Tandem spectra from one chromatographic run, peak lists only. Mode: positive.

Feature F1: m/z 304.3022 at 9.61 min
91.052, 698
113.062, 1000
170.026, 465
189.055, 488
244.120, 488
259.081, 465
302.135, 837
302.171, 604
302.281, 535

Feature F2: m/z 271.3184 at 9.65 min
85.099, 103
95.085, 108
135.005, 103
139.036, 121
147.057, 126
164.079, 112
188.114, 139
210.100, 121
230.145, 121
241.954, 108
271.320, 1000

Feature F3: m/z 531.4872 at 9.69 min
80.949, 31
101.071, 27
102.125, 33
142.050, 33
148.931, 36
162.998, 33
182.072, 25
198.979, 33
226.959, 64
269.979, 39
273.026, 22
304.975, 23
331.310, 31
333.304, 36
361.168, 29
364.060, 33
416.302, 27
460.096, 23
466.961, 22
529.360, 41
529.428, 23
531.489, 1000

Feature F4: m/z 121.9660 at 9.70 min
82.067, 53
98.952, 72
121.965, 1000

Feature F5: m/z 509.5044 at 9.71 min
119.087, 60
130.086, 63
225.230, 58
226.216, 175
254.214, 98
254.250, 917
255.246, 321
262.242, 70
271.270, 165
281.294, 336
282.280, 697
283.282, 288
284.291, 63
295.919, 60
299.310, 73
309.331, 123
310.306, 90
323.113, 68
341.204, 60
447.271, 93
507.350, 63
509.507, 1000

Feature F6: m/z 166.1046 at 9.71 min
84.042, 90
109.105, 98
123.091, 33
124.087, 1000
125.085, 157
147.091, 37
148.085, 70
151.015, 44

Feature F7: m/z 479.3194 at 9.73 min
90.976, 63
98.986, 132
124.084, 58
124.939, 140
135.005, 87
147.065, 66
166.098, 95
168.039, 142
251.053, 58
268.187, 63
283.818, 92
311.137, 206
334.221, 95
409.844, 66
415.279, 58
415.423, 69
417.412, 116
419.237, 90
450.251, 84
476.295, 71
477.268, 77
479.323, 1000

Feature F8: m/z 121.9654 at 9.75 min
98.948, 46
121.966, 1000

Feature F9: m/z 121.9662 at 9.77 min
80.939, 35
121.966, 1000

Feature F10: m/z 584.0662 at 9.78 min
103.971, 79
111.113, 79
131.105, 79
215.159, 76
224.002, 83
264.167, 102
283.265, 106
300.217, 125
316.848, 92
331.968, 135
403.122, 76
515.159, 76
524.501, 99
537.540, 106
581.269, 208
581.299, 218
581.426, 79
581.473, 86
582.272, 214
582.374, 323
582.507, 162
584.061, 1000

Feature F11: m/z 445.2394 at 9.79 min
90.979, 73
107.963, 97
202.964, 62
205.101, 94
210.018, 83
227.080, 69
260.970, 73
265.958, 66
279.116, 76
280.968, 69
308.303, 76
346.091, 66
355.236, 90
385.091, 80
399.236, 191
442.370, 59
443.297, 736
443.337, 1000
445.243, 941

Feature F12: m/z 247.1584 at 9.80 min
124.087, 1000
125.087, 154
132.081, 38
148.081, 72
163.096, 59
182.127, 37
187.102, 47
189.076, 27
207.147, 32
247.160, 127

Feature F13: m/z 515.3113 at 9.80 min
173.119, 688
190.910, 562
241.238, 417
242.929, 438
256.266, 792
261.218, 500
334.114, 375
345.919, 479
357.275, 375
373.176, 375
379.244, 625
395.178, 604
411.271, 458
445.005, 354
453.213, 500
471.978, 375
495.384, 500
512.300, 354
512.376, 479
512.509, 1000
513.260, 417
513.522, 375

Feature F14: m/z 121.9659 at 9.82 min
98.950, 23
121.965, 1000

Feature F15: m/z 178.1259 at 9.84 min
91.052, 73
119.048, 187
138.100, 114
160.078, 76
163.111, 130
178.123, 1000

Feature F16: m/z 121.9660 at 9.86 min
83.060, 40
121.966, 1000

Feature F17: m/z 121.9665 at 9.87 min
95.057, 37
103.953, 34
121.965, 1000

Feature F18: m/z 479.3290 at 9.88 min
91.984, 56
98.985, 60
124.923, 40
157.093, 50
167.154, 56
177.112, 73
242.928, 71
275.075, 54
307.089, 38
308.815, 36
311.135, 69
348.268, 40
359.213, 44
360.225, 60
361.278, 42
371.869, 38
403.182, 50
408.958, 48
411.163, 38
437.752, 40
459.288, 44
479.325, 1000

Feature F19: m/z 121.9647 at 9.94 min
119.967, 50
121.965, 1000

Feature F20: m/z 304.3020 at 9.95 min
87.981, 386
91.053, 755
147.013, 298
149.089, 351
151.007, 316
169.039, 1000
170.031, 632
190.020, 596
193.107, 368
212.236, 649
216.002, 421
234.976, 333
235.140, 351
258.013, 719
260.084, 351
281.754, 456
302.307, 368

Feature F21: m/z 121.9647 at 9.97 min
95.058, 20
121.965, 1000

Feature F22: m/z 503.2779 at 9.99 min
87.979, 60
147.012, 55
187.943, 65
201.076, 86
233.020, 52
252.916, 73
301.158, 73
358.965, 63
370.002, 65
371.364, 73
431.078, 57
437.000, 57
445.263, 73
457.280, 269
461.316, 55
485.331, 63
500.784, 52
501.202, 78
501.334, 198
501.381, 149
501.471, 57
503.284, 1000

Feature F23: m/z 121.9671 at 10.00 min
103.956, 16
121.965, 1000

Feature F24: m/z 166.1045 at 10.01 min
83.061, 32
84.043, 37
96.077, 35
123.069, 37
123.094, 49
124.045, 33
124.059, 36
124.087, 1000
125.078, 120
137.110, 43
148.086, 68
149.092, 85
151.070, 40

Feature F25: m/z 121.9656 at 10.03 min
98.952, 32
121.965, 1000

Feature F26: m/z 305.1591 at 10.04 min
80.949, 53
91.056, 184
101.073, 74
170.029, 51
171.035, 55
212.238, 235
213.243, 44
215.250, 37
267.135, 53
286.192, 65
303.067, 46
303.136, 131
303.192, 53
303.303, 85
305.156, 1000

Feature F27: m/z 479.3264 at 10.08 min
91.979, 37
124.942, 71
172.975, 36
200.206, 36
223.055, 44
243.139, 49
283.259, 37
311.133, 87
311.311, 51
329.139, 41
336.992, 59
351.008, 44
359.214, 39
414.961, 37
419.227, 36
420.243, 59
423.216, 46
423.868, 36
460.391, 63
476.336, 58
477.312, 56
479.324, 1000

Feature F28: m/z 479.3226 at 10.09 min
80.947, 86
98.985, 174
116.991, 48
124.940, 40
185.891, 79
216.922, 46
233.003, 70
243.940, 37
266.999, 62
311.142, 121
341.205, 81
345.230, 40
348.266, 44
431.337, 70
436.955, 48
450.504, 44
455.362, 48
461.085, 40
462.962, 44
476.442, 40
477.476, 75
479.323, 1000

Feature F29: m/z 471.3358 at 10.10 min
133.088, 52
176.032, 39
226.964, 59
233.028, 45
235.038, 41
267.174, 38
268.989, 45
283.261, 45
302.939, 54
329.815, 47
336.985, 43
338.164, 56
348.901, 32
353.189, 70
360.075, 32
386.981, 39
404.194, 36
406.124, 57
430.943, 61
469.311, 48
469.433, 52
471.331, 1000

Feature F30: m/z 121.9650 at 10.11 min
95.060, 19
121.965, 1000

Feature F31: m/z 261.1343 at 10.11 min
90.975, 1000
200.076, 580
219.101, 320
245.137, 960
247.137, 360

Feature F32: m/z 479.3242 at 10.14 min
131.084, 86
193.128, 52
193.996, 70
219.097, 55
242.918, 52
254.063, 78
254.983, 73
284.999, 52
313.014, 47
314.978, 88
348.672, 55
359.110, 62
367.960, 55
437.977, 52
476.951, 83
477.368, 44
479.322, 1000

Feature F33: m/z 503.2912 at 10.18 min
117.083, 80
152.009, 54
198.085, 61
205.039, 50
210.055, 50
223.033, 45
233.033, 47
234.046, 52
265.991, 47
326.879, 52
334.943, 45
336.095, 64
369.001, 87
435.026, 47
437.241, 99
457.276, 217
458.277, 111
500.226, 54
500.371, 76
501.345, 186
501.413, 78
503.291, 1000

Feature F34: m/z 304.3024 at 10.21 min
80.043, 265
87.978, 337
91.053, 1000
92.057, 277
168.039, 265
188.108, 193
190.015, 193
212.237, 928
269.863, 410
301.169, 229

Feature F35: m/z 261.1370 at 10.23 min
203.091, 1000
234.034, 720

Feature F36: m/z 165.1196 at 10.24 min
83.059, 228
124.086, 1000
147.093, 130
148.088, 170
149.081, 65

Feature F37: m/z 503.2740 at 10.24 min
133.060, 73
158.964, 70
198.091, 61
235.158, 61
286.906, 55
299.116, 55
350.978, 67
399.232, 52
401.240, 49
409.820, 90
412.271, 52
435.045, 55
437.192, 99
443.871, 96
454.211, 81
457.277, 67
485.489, 90
500.473, 52
501.193, 55
501.294, 61
501.335, 273
503.281, 1000

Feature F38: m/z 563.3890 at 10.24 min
90.972, 73
127.109, 59
185.189, 84
212.177, 59
220.059, 82
226.950, 96
240.143, 84
281.300, 116
282.283, 139
328.242, 80
362.924, 71
457.278, 102
512.877, 66
515.264, 68
515.318, 77
560.311, 75
560.386, 203
560.529, 128
561.321, 1000
561.424, 75
561.523, 109
561.718, 77

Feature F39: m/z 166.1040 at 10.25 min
81.046, 49
123.916, 34
124.087, 1000
125.071, 60
125.086, 261
148.086, 28
149.084, 37
150.062, 31

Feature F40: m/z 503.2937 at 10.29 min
173.018, 71
184.886, 74
227.037, 67
253.876, 67
270.979, 84
333.175, 71
334.176, 94
337.151, 71
343.169, 98
365.027, 81
367.147, 61
373.180, 91
415.105, 61
418.944, 77
443.321, 71
457.271, 192
487.519, 94
489.296, 64
500.408, 111
501.349, 158
501.395, 111
503.287, 1000

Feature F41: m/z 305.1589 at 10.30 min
91.052, 130
138.068, 55
151.072, 61
155.964, 45
168.026, 49
170.022, 32
190.023, 89
201.022, 57
212.237, 132
238.957, 37
282.277, 61
287.110, 57
303.144, 110
305.159, 1000

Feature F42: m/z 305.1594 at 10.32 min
83.022, 65
104.005, 51
138.102, 37
168.036, 53
190.018, 94
191.013, 43
212.234, 153
214.998, 39
223.084, 43
251.186, 37
259.003, 39
303.143, 106
303.188, 53
305.157, 1000

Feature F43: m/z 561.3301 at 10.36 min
90.975, 79
113.089, 65
126.028, 71
151.147, 82
163.137, 90
193.163, 131
197.162, 104
215.091, 76
226.956, 79
247.241, 71
282.235, 68
284.262, 87
309.268, 76
353.225, 68
411.267, 85
415.349, 87
423.312, 71
458.281, 95
515.328, 194
523.280, 76
559.380, 1000
559.521, 613

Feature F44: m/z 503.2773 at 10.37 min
116.990, 297
223.127, 243
226.945, 198
246.075, 198
249.107, 234
269.006, 351
299.146, 243
365.029, 207
427.199, 180
437.198, 334
443.321, 198
457.272, 297
460.291, 243
483.005, 162
495.838, 216
500.163, 153
501.302, 595
501.335, 1000
501.381, 478

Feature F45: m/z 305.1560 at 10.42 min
87.975, 629
91.054, 516
125.096, 258
132.983, 435
146.984, 403
151.012, 500
168.035, 838
170.027, 403
170.957, 629
187.815, 451
190.018, 1000
258.010, 290
259.005, 323
259.116, 339
261.106, 290
266.280, 258
303.134, 565
303.169, 306

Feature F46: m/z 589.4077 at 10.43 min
133.085, 83
147.010, 77
170.033, 118
226.957, 62
265.990, 86
354.979, 71
379.378, 92
386.991, 80
387.237, 71
421.245, 80
429.287, 62
448.298, 65
465.007, 92
474.291, 77
502.957, 68
518.996, 83
551.015, 68
560.669, 89
587.418, 340
587.548, 799
587.751, 77
589.409, 1000

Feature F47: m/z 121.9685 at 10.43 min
103.953, 21
108.944, 18
121.966, 1000

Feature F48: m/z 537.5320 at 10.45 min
90.976, 66
101.070, 117
172.932, 85
215.185, 61
253.266, 54
281.298, 300
282.280, 1000
283.281, 222
285.814, 61
299.309, 154
304.975, 59
318.989, 93
330.195, 56
398.982, 76
399.941, 51
424.814, 56
450.975, 56
469.202, 61
472.989, 68
479.231, 71
535.317, 83
537.530, 678

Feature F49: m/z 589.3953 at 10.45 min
158.966, 113
226.946, 205
231.193, 113
281.252, 174
293.929, 144
308.956, 149
310.311, 113
343.320, 118
350.725, 123
369.271, 118
417.836, 169
488.678, 154
533.336, 144
546.031, 133
546.163, 226
547.046, 185
586.446, 118
586.521, 144
587.408, 241
587.454, 138
587.556, 1000
589.404, 949

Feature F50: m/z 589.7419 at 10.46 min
101.076, 55
158.961, 53
165.088, 50
166.095, 60
177.165, 65
190.015, 50
194.026, 58
282.276, 101
297.209, 63
305.207, 81
311.195, 58
315.182, 65
352.898, 58
359.258, 68
457.020, 71
496.329, 78
543.350, 73
577.845, 71
586.399, 106
586.486, 63
587.414, 141
587.545, 1000

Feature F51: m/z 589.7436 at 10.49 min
82.033, 71
115.111, 124
171.031, 77
173.155, 93
193.163, 80
214.153, 91
216.914, 66
221.222, 71
226.952, 77
286.998, 126
310.313, 102
340.380, 102
420.943, 93
433.007, 80
473.888, 80
522.096, 80
579.500, 137
586.739, 107
587.415, 173
587.514, 173
587.551, 519
589.737, 1000

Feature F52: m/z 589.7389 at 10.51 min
173.154, 89
177.120, 148
178.127, 80
215.152, 83
219.204, 56
259.165, 59
265.192, 111
301.224, 105
420.223, 80
445.040, 99
447.275, 59
533.309, 65
543.053, 77
553.854, 93
559.881, 111
560.978, 80
582.760, 80
586.923, 86
587.203, 86
587.415, 151
587.551, 376
589.743, 1000

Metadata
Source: Homo sapiens
Instrument: maXis impact HD
Preparation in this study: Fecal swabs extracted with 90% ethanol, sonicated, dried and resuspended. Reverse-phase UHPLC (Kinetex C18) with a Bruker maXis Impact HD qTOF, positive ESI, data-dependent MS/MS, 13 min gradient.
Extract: 90% ethanol-water
Material: stool (fecal swab)
Method: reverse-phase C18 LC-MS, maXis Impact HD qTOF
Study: American Gut Phase 1 - Metabolomics
Keywords: human, stool, fecal, metabolome
Accession: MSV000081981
